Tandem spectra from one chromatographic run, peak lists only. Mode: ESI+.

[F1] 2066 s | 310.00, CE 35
strong (>30%): 245.89 267.92 281.91 309.92
medium (5-30%): 203.84 244.01 247.04 292.13
weak (<5%): 201.91

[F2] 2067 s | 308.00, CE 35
strong (>30%): 243.99 265.88 279.91 307.88
medium (5-30%): 201.96 208.05 208.96 245.10 290.06

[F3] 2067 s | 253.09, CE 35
strong (>30%): 206.14 236.03
medium (5-30%): 208.19 209.12 212.83 218.03 237.03
weak (<5%): 226.13

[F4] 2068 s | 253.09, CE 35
strong (>30%): 252.98

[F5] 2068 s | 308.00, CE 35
strong (>30%): 243.92 265.84 279.87 307.89
medium (5-30%): 201.85 245.09 290.24
weak (<5%): 208.94

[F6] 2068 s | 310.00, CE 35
strong (>30%): 245.88 267.82 281.97 309.91
medium (5-30%): 203.97 244.06 292.06
weak (<5%): 201.91

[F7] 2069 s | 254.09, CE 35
strong (>30%): 254.02
weak (<5%): 205.99 235.99

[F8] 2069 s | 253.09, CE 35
strong (>30%): 253.04

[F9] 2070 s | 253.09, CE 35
strong (>30%): 206.01 235.97
medium (5-30%): 196.16 208.06 218.00 237.11
weak (<5%): 193.81

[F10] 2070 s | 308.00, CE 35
strong (>30%): 243.95 265.86 279.92 307.95
medium (5-30%): 201.90 245.00 290.08
weak (<5%): 208.02 208.97

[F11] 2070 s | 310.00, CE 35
strong (>30%): 245.93 267.87 281.90 309.91
medium (5-30%): 203.99 243.98 292.08
weak (<5%): 201.90 245.00 246.95

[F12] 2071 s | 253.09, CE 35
strong (>30%): 253.01

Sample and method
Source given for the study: Solanum lycopersicum
Instrument: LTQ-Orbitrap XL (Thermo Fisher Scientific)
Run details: organism: Solanum lycopersicum; isolate: KTP001; tissue: fruit
Dataset: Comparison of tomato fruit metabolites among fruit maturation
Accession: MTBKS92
